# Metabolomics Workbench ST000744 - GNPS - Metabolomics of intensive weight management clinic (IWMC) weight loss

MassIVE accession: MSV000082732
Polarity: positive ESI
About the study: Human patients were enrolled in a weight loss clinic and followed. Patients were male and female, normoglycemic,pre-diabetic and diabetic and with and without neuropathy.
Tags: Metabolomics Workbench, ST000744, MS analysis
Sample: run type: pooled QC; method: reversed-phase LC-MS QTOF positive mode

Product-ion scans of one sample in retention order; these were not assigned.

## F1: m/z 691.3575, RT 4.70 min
Peak m/z,height
71.0611,14.5
184.0722,6.0
413.2782,0.9
661.3901,0.7
691.3646,100.0

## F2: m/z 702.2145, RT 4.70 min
Peak m/z,height
207.0320,5.3
223.0626,18.2
266.9995,13.8
281.0515,21.9
297.0820,14.9
341.0187,33.3
355.0703,76.7
371.1010,77.9
429.0902,59.1
445.1206,56.6
519.1396,5.2
644.2985,6.4
667.1769,20.6
702.2145,100.0

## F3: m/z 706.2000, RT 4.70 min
Peak m/z,height
343.0145,43.0
355.0699,31.6
357.0660,93.2
358.0698,50.7
359.0674,41.4
373.0992,100.0
374.1007,52.9
375.0976,50.4
431.0884,57.5
433.0838,64.0
447.1186,62.7
448.1223,31.5
449.1174,48.8
671.1736,62.6

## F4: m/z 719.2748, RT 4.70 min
Peak m/z,height
99.0910,1.1
184.0726,11.6
325.0952,0.5
367.0906,0.8
385.1227,0.6
451.1647,0.9
659.2472,1.3
659.2757,0.9
677.2503,0.7
701.5454,1.6
716.9772,1.1
719.2796,100.0

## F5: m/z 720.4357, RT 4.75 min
Peak m/z,height
100.1121,24.0
184.0723,100.0
185.0750,16.6
441.3033,2.6
442.3034,2.8
464.3282,3.1
621.3140,27.7
660.2633,3.7
702.5645,13.8

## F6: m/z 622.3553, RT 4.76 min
Peak m/z,height
223.0517,16.6
224.0549,8.5
271.2049,8.0
272.2096,10.3
279.1144,13.1
280.1178,11.1
335.1780,11.2
336.1801,14.9
453.1248,14.4
454.1261,26.6
509.1863,34.1
510.1902,100.0
565.2467,12.4
566.2531,75.4

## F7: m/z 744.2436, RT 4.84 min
Peak m/z,height
59.0622,5.4
184.0710,10.0
414.2774,3.0
466.2975,2.0
466.3505,2.4
629.4033,2.3
643.2900,58.2
684.4470,3.7
709.1589,4.5
709.4991,5.0
726.5037,4.0
727.2390,2.0
727.5626,7.0
744.2444,100.0

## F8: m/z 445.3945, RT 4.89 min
Peak m/z,height
137.0599,18.1
151.0782,7.9
165.0885,7.5
177.0919,7.6
207.1352,8.6
217.1173,7.4
277.2160,11.5
291.2373,7.2
385.3471,41.4
399.3643,32.1
403.3559,40.1
417.3702,56.5
427.3665,19.4
428.3665,100.0

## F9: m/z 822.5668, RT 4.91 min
Peak m/z,height
184.0726,11.5
639.4879,1.8
763.4884,2.8
804.5580,48.2
822.5616,100.0

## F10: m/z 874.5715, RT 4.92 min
Peak m/z,height
413.2629,3.4
575.5023,3.9
577.5481,3.2
597.4713,3.1
597.5020,4.4
601.5215,5.0
601.5314,4.0
709.5301,2.9
812.8466,2.4
856.5443,1.8
856.5776,3.2
857.4932,2.6
857.5436,4.3
874.5768,100.0

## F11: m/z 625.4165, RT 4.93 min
Peak m/z,height
59.0630,2.2
105.0707,10.4
139.1295,0.8
215.1019,1.0
519.3303,1.0
590.5165,3.3
607.4223,1.7
625.4174,100.0

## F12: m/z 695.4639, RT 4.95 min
Peak m/z,height
71.0603,3.9
74.0957,4.1
407.2683,2.4
416.2769,2.1
580.5356,100.0
635.4407,3.0
678.5087,4.0
695.4643,82.8

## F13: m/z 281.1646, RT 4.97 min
Peak m/z,height
57.0750,2.0
121.0271,3.4
122.0311,3.3
123.0343,2.4
149.0223,48.6
150.0263,73.8
151.0282,100.0
205.0858,4.3
206.0939,5.9
207.0913,16.1
281.1661,22.8

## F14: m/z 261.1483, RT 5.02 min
Peak m/z,height
71.9534,14.0
98.9751,100.0
99.9782,41.1
141.0409,4.9
159.0010,57.1
159.0287,46.7
160.0388,61.3
226.1525,18.6
261.1448,39.9

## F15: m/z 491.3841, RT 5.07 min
Peak m/z,height
59.0615,21.4
100.1144,3.4
101.0685,1.2
101.1060,3.2
392.2955,2.4
491.3865,100.0

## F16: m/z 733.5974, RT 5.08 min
Peak m/z,height
184.0724,24.0
675.5449,100.0
733.5981,20.5

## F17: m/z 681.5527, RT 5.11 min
Peak m/z,height
335.1761,1.0
468.4783,2.2
474.4717,1.1
492.4829,1.0
498.4816,14.1
509.1778,2.3
565.2509,1.4
621.3170,9.4
622.4781,26.3
639.3139,0.7
639.3383,1.0
664.4370,0.8
664.4642,1.2
681.5516,100.0

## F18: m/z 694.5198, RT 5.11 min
Peak m/z,height
236.2338,1.3
280.2789,1.1
414.2960,1.8
416.2766,0.9
448.7721,1.8
448.7966,0.8
474.4675,7.0
475.4622,1.7
492.4786,5.6
579.5374,34.9
624.3994,0.9
664.9794,4.1
665.0126,1.4
694.5184,100.0

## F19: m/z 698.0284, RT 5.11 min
Peak m/z,height
146.9819,2.7
492.4763,2.9
514.4585,47.1
515.4642,57.8
638.4526,78.1
639.4535,100.0
698.0273,12.2

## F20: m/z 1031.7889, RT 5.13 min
Peak m/z,height
664.9857,1.5
694.5161,1.2
697.4920,0.8
697.5259,8.7
820.5480,2.6
969.4453,1.9
1031.7808,100.0

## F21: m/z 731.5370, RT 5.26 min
Peak m/z,height
184.0729,89.3
472.7809,19.5
540.4715,20.6
540.4886,9.5
541.4964,11.9
664.4629,12.6
664.4861,16.5
665.4656,15.0
680.4401,18.5
701.5701,17.3
701.9949,13.0
723.5416,100.0
724.5219,8.8
724.5463,11.0

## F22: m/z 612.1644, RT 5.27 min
Peak m/z,height
207.0307,13.7
223.0639,27.3
265.0211,3.4
266.9976,8.1
281.0511,100.0
297.0822,60.4
299.0581,10.8
355.0703,99.5
371.1001,6.9
373.0822,8.7
595.1362,30.7
612.1663,97.3

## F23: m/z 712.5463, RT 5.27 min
Peak m/z,height
59.0623,2.5
184.0727,28.5
500.4938,4.8
518.5113,4.2
540.4754,15.6
664.4717,28.8
683.0259,2.0
695.4948,3.0
700.4670,2.4
701.5618,100.0
702.5715,5.6

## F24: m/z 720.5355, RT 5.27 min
Peak m/z,height
184.0739,4.4
280.2610,1.1
461.7914,0.7
462.2829,0.6
500.4888,6.4
518.4967,5.0
558.5057,0.8
621.3347,1.0
621.3696,0.7
680.4462,2.0
690.9928,6.6
691.4972,1.6
718.2499,1.2
720.5370,100.0

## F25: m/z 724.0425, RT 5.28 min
Peak m/z,height
146.9805,2.6
518.5013,2.4
540.4775,80.2
541.4777,57.2
664.4698,100.0
665.4736,86.2
722.2160,2.2
724.0446,15.4

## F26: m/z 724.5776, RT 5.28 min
Peak m/z,height
540.4762,11.7
541.4794,63.6
664.4694,12.3
665.4726,100.0
722.2413,2.3

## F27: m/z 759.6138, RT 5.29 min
Peak m/z,height
184.0721,21.8
701.5603,100.0
759.6077,26.6

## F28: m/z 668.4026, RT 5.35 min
Peak m/z,height
159.0827,8.0
175.0090,2.5
215.1420,5.6
231.0752,6.5
253.1280,3.9
271.2029,2.9
309.1791,5.2
483.1810,2.0
539.2406,5.1
539.2704,4.6
595.3215,43.6
633.5279,2.1
651.3806,100.0
668.3967,28.4

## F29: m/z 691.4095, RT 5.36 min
Peak m/z,height
184.0735,12.9
185.0760,5.9
186.0782,2.7
301.1414,14.8
413.2646,58.7
689.3681,1.2
691.4002,100.0

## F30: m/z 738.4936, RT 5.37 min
Peak m/z,height
86.0723,4.1
88.1114,5.0
118.1263,0.9
184.0745,1.2
281.2452,0.9
349.2678,1.0
403.2441,1.6
423.2767,1.7
439.2614,1.1
703.5247,3.8
711.5435,1.7
721.5201,18.2
721.5821,1.4
738.4988,100.0

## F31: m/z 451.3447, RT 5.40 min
Peak m/z,height
59.0632,22.1
60.0604,2.4
60.0683,3.6
88.1100,1.5
173.0826,6.1
193.1642,3.2
352.3452,4.4
352.3698,4.4
391.0075,4.6
392.2882,6.2
409.3647,4.7
433.2691,1.6
433.3995,7.3
451.3460,100.0

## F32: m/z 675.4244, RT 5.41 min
Peak m/z,height
124.9996,0.7
184.0719,28.8
397.2982,0.9
397.4150,0.8
617.1694,2.8
657.5294,1.8
658.4961,0.6
658.5331,0.8
673.2886,1.0
673.4066,1.6
675.4243,100.0

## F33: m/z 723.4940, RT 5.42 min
Peak m/z,height
184.0717,4.5
540.4767,65.6
664.4663,100.0

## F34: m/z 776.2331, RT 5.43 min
Peak m/z,height
223.0628,8.2
266.9974,7.8
281.0504,21.0
297.0815,8.3
341.0171,18.1
355.0699,46.8
371.1013,52.9
389.1109,3.9
429.0885,28.2
445.1195,29.0
503.1085,20.1
519.1363,8.0
741.1956,23.5
776.2335,100.0

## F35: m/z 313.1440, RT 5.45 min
Peak m/z,height
84.0819,2.9
91.0542,76.0
137.0909,2.8
149.0231,100.0
170.0840,3.1
205.0847,30.9
222.1293,3.6
269.0275,11.7
296.2143,2.7

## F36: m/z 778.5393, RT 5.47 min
Peak m/z,height
184.0724,33.9
281.0514,36.4
355.0712,69.2
356.0717,38.3
357.0689,63.4
371.1022,67.7
372.1037,39.0
373.1008,63.3
429.0878,31.0
431.0883,43.6
447.1193,47.1
505.1053,37.5
743.1955,65.3
778.5402,100.0

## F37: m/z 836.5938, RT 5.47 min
Peak m/z,height
165.0940,3.6
184.0736,15.1
355.0805,2.3
429.3738,6.1
776.5084,2.6
777.4285,2.4
778.5424,100.0
778.6252,3.5
818.5849,5.1
818.6102,10.7
836.6057,78.8

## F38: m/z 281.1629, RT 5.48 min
Peak m/z,height
121.0287,4.6
122.0304,4.6
123.0378,3.5
149.0228,62.8
150.0265,82.8
151.0276,100.0
205.0845,4.1
206.0862,9.7
207.0934,22.7
239.1481,2.9
248.9831,3.4
265.0169,2.7
267.0035,2.0
281.1669,26.5

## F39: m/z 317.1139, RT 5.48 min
Peak m/z,height
59.0629,1.4
102.0936,3.6
256.9606,21.8
282.1314,5.9
317.1136,100.0

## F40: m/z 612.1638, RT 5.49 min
Peak m/z,height
147.0647,2.7
207.0341,12.0
223.0604,19.3
267.0009,3.0
281.0512,44.3
297.0834,26.1
299.0673,5.5
355.0733,57.1
371.1048,11.3
373.0781,5.0
401.0027,3.0
489.0585,4.1
595.1334,31.0
612.1649,100.0

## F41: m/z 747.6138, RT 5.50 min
Peak m/z,height
184.0729,36.6
301.1384,3.4
469.3427,4.0
689.5586,100.0
729.5897,2.2

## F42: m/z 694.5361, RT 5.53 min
Peak m/z,height
184.0747,7.1
416.2712,2.2
579.5323,100.0
635.4896,2.7
677.4826,4.2
694.5316,67.4

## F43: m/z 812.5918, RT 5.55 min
Peak m/z,height
184.0730,12.4
752.5207,2.0
754.5398,100.0
794.6006,2.5
812.5916,38.0

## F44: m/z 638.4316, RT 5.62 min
Peak m/z,height
88.1131,15.0
223.0506,4.5
279.1173,3.0
335.1803,3.5
433.1553,2.1
453.1328,3.6
509.1877,24.4
565.2488,18.6
621.3093,100.0
638.4321,83.5

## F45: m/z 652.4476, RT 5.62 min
Peak m/z,height
102.1272,22.4
301.1294,2.0
543.4484,2.8
594.4950,32.1
599.4987,5.8
617.5040,14.4
617.5183,6.6
617.5458,4.4
635.3549,28.5
652.4409,100.0

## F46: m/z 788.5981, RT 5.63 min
Peak m/z,height
184.0725,13.7
730.5375,100.0
788.5894,38.9

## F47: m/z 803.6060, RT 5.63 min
Peak m/z,height
203.1414,2.7
219.1735,100.0
220.1768,84.3
221.1798,24.2
620.4737,6.8
730.4667,5.8
744.4675,7.7
786.5334,36.6

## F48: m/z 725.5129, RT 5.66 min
Peak m/z,height
542.4937,51.8
666.4832,100.0

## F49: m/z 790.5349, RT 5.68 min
Peak m/z,height
184.0728,4.8
595.4744,3.2
601.5197,6.7
607.4702,3.3
619.4689,3.5
703.5729,5.1
719.4620,4.4
731.4557,2.9
732.5490,16.0
743.4681,3.9
756.5447,2.0
778.5365,30.4
779.5416,3.0
790.5430,100.0

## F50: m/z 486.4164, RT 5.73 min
Peak m/z,height
57.0723,4.8
71.0928,2.9
85.1044,6.2
101.0264,5.8
127.1493,3.7
141.1641,4.9
155.1851,3.7
169.1987,2.6
197.2224,9.8
199.0962,21.2
253.2897,27.7
353.3058,37.5
469.3871,97.6
486.4213,100.0

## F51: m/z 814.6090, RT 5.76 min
Peak m/z,height
184.0729,11.2
756.5547,100.0
814.6055,26.6

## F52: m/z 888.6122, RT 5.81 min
Peak m/z,height
184.0734,10.1
628.5329,2.7
628.5537,3.4
830.5675,100.0
870.6330,2.7
871.5550,2.8
888.6179,21.9

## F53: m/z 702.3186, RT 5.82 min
Peak m/z,height
184.0735,100.0
308.2967,2.2
308.3087,9.9
685.5583,16.4

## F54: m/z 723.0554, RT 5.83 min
Peak m/z,height
264.2645,0.9
280.2663,0.9
462.7971,1.8
502.5002,4.8
503.4980,2.3
520.5097,3.6
521.5164,4.2
652.4521,0.9
682.4324,1.0
682.4542,0.8
683.4319,0.8
693.0145,1.9
693.5157,4.9
723.0493,100.0

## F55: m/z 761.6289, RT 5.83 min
Peak m/z,height
184.0735,21.8
703.5777,100.0
761.6255,24.9

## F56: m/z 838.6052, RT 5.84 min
Peak m/z,height
184.0736,10.6
780.5578,100.0
838.6104,28.8

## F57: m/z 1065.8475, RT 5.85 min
Peak m/z,height
184.0713,8.3
542.4796,5.5
666.4725,2.6
666.4991,2.1
703.5746,100.0
704.5521,8.7
704.5871,5.5
725.5616,67.0
726.5601,4.1
1065.8508,50.2

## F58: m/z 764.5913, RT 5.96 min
Peak m/z,height
184.0732,11.2
337.2738,8.0
579.5364,2.5
623.5057,100.0
706.5402,27.7

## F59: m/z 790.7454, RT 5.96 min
Peak m/z,height
184.0734,35.2
369.3521,100.0
404.3878,53.8
568.5012,5.9
607.4682,19.7
627.5331,4.1
646.4892,4.0
649.5100,7.4
693.5033,6.7
731.4683,18.8
732.5566,96.3
751.5755,23.2
752.5828,20.1
790.7458,4.6

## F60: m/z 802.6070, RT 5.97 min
Peak m/z,height
184.0724,18.4
219.1734,14.8
220.1778,6.9
597.4910,2.8
619.4692,39.6
743.4591,47.9
744.5565,100.0
751.5731,2.6
785.5392,4.3

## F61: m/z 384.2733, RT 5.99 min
Peak m/z,height
86.0987,3.1
91.0526,1.0
93.0690,1.1
104.1086,1.5
118.9210,2.8
162.9440,20.2
262.2448,6.1
262.2575,3.0
302.1421,7.2
366.2562,2.8
367.3158,1.4
375.2664,29.1
375.7590,2.1
384.2719,100.0

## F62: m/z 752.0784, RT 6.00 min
Peak m/z,height
146.9805,2.6
529.5211,2.1
546.5275,2.2
568.5072,83.6
569.5099,45.3
692.4989,100.0
693.5045,72.7
750.1776,2.1

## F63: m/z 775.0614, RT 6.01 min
Peak m/z,height
184.0707,2.8
475.8208,1.9
522.5391,3.0
526.3159,1.5
528.3367,2.0
708.5066,5.2
715.4882,4.6
717.5882,3.8
745.5388,5.3
748.5660,3.0
754.5364,1.2
755.5292,1.2
770.5652,3.6
775.0553,100.0

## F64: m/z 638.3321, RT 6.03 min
Peak m/z,height
223.0515,3.6
279.1142,2.1
335.1783,5.2
453.1199,7.2
509.1864,19.2
565.2497,16.0
619.3165,2.2
621.3129,100.0
638.3336,17.3

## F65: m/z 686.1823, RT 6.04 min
Peak m/z,height
207.0318,5.0
223.0639,10.6
266.9983,7.3
281.0506,27.4
297.0829,10.4
341.0178,4.2
355.0707,69.4
371.1014,48.8
373.0813,5.1
391.2823,2.1
429.0894,11.6
447.0991,2.1
669.1640,3.2
686.1835,100.0

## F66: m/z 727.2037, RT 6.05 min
Peak m/z,height
146.9804,3.1
184.0746,3.3
544.5053,42.7
586.4847,3.1
668.5037,100.0
727.2117,9.4

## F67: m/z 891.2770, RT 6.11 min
Peak m/z,height
59.0627,5.1
86.0971,1.7
184.0740,4.5
198.0894,1.0
629.5569,1.6
630.5553,3.5
631.5582,8.0
806.5716,12.9
808.5792,6.0
820.5850,6.7
832.5759,0.7
833.5941,20.8
888.4250,1.1
891.2791,100.0

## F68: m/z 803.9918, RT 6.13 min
Peak m/z,height
146.9842,2.3
184.0723,100.0
185.0752,9.9
599.5156,4.1
603.5378,9.7
621.4864,46.7
745.4808,51.5
758.5630,6.4
782.5734,88.7
783.5750,88.8
784.5764,27.5
786.5923,2.3

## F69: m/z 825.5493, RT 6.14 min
Peak m/z,height
184.0727,37.1
185.0771,2.3
478.3259,3.6
550.3383,3.9
642.5080,5.6
766.5074,4.6
766.5739,10.7
767.5876,100.0
782.5809,4.6
783.5506,6.2
809.5982,7.9
825.5546,72.3

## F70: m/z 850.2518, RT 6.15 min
Peak m/z,height
223.0624,3.1
266.9992,3.7
281.0507,7.8
297.0837,2.9
341.0184,8.9
355.0688,36.2
371.1016,26.3
429.0886,12.6
445.1202,16.3
503.1106,5.0
519.1422,3.1
577.1298,2.8
815.2189,14.8
850.2549,100.0

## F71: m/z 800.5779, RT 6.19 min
Peak m/z,height
184.0732,13.3
478.3333,0.6
496.3435,0.9
526.3515,2.3
742.5693,0.7
758.5515,1.1
782.5695,18.0
783.5640,3.3
783.5942,1.4
797.9896,1.4
800.5810,100.0

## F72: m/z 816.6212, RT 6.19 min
Peak m/z,height
184.0723,12.1
758.5704,100.0
816.6180,26.2

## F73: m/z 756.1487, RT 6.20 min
Peak m/z,height
86.0948,2.7
124.9962,4.8
184.0734,100.0
185.0759,10.8
754.2397,4.7

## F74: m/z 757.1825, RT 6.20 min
Peak m/z,height
86.0954,2.7
124.9937,2.2
184.0722,100.0
185.0736,19.0
502.3344,8.8

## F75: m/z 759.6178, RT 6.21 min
Peak m/z,height
86.0969,4.7
124.9991,10.9
166.0613,2.2
184.0719,100.0
184.8551,4.5
184.9606,6.2
185.0742,38.0
496.3374,4.3
497.3435,5.5
503.3307,2.4
576.5046,3.3
757.1530,21.1

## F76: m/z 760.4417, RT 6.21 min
Peak m/z,height
86.0971,3.0
124.9996,6.7
184.0724,100.0
185.0753,56.6
186.0770,32.2
497.3424,2.2
498.3462,2.2
758.1545,11.0

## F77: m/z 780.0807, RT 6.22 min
Peak m/z,height
146.9805,9.5
184.0733,43.4
185.0744,5.5
575.5037,22.6
597.4869,74.9
721.4779,97.3
758.5741,73.6
759.5749,100.0
760.5760,54.7
778.0672,4.5

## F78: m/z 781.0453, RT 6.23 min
Peak m/z,height
146.9816,15.0
184.0718,37.6
575.5049,25.3
576.5106,4.9
597.4845,96.3
598.4886,37.7
721.4770,100.0
722.4818,63.1
758.5653,6.5
758.5960,4.4
759.5761,11.7
760.5779,7.7
761.5840,4.4
781.0437,9.9

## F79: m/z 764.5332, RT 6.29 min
Peak m/z,height
579.5359,100.0
623.5049,66.6
764.5365,99.2

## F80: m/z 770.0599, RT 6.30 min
Peak m/z,height
184.0729,44.4
579.5356,14.7
580.5378,100.0
581.5424,24.1
597.4833,5.4
598.4789,2.5
721.4760,3.9
722.4810,7.3
752.5474,5.1
758.5707,41.6
759.5738,32.9
770.0582,9.8

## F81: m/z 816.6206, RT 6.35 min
Peak m/z,height
184.0735,15.3
758.5724,100.0

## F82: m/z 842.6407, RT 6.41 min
Peak m/z,height
184.0727,11.2
784.5861,100.0
842.6381,23.9

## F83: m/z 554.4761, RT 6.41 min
Peak m/z,height
95.0862,2.9
183.1741,3.7
257.2095,12.9
263.2494,2.6
337.2737,18.2
519.4453,100.0
537.4661,6.1
554.4783,23.1

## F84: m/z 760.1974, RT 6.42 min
Peak m/z,height
184.0728,100.0
185.0763,24.7
186.0772,9.0
355.0701,4.3
371.1023,4.7
758.1679,2.9
760.1988,8.8

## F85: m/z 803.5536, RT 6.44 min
Peak m/z,height
184.0729,4.0
478.3326,6.1
502.3272,1.0
502.3470,1.0
504.3417,2.8
528.3493,9.3
601.5140,4.3
602.5204,1.1
650.4240,1.0
675.4216,1.3
675.4453,3.0
690.2828,0.9
786.5587,1.0
803.5599,100.0

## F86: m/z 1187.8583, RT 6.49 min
Peak m/z,height
184.0713,6.4
772.5759,7.9
784.5653,13.0
784.5922,25.7
785.5942,18.6
806.5448,15.3
806.5722,25.8
806.5988,7.4
807.5549,10.9
807.5861,16.6
808.5712,15.5
808.5996,7.6
809.5967,9.4
1187.8528,100.0

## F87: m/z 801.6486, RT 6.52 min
Peak m/z,height
184.0723,16.7
185.0749,2.4
219.1772,3.2
742.5735,6.3
743.5789,100.0

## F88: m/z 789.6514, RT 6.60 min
Peak m/z,height
184.0729,22.8
437.3106,1.4
648.5016,1.0
730.5019,0.9
731.4880,1.3
731.5312,0.9
731.5863,1.2
731.6103,1.1
760.5801,1.6
761.5727,0.8
771.6260,1.1
771.6460,1.4
783.5805,2.2
789.6409,100.0

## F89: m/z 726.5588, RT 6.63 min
Peak m/z,height
267.2876,7.3
279.2674,5.5
361.2738,49.2
362.2783,100.0
363.2817,80.0
364.2607,40.6
365.2642,58.9
366.2669,32.4
485.2921,9.9
486.2913,13.5
583.5086,5.6
584.5098,8.1
585.5150,72.5
585.5582,5.8

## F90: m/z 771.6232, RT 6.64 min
Peak m/z,height
184.0728,71.5
185.0762,12.6
186.0770,6.4
504.3444,3.0
577.5187,3.0
599.4972,5.9
723.4949,12.7
760.5837,100.0
761.5792,9.5
762.5895,2.8

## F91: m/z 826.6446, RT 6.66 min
Peak m/z,height
184.0715,20.0
646.6116,2.4
766.6054,10.1
768.5898,87.2
808.6652,5.2
808.7142,2.8
826.6364,100.0
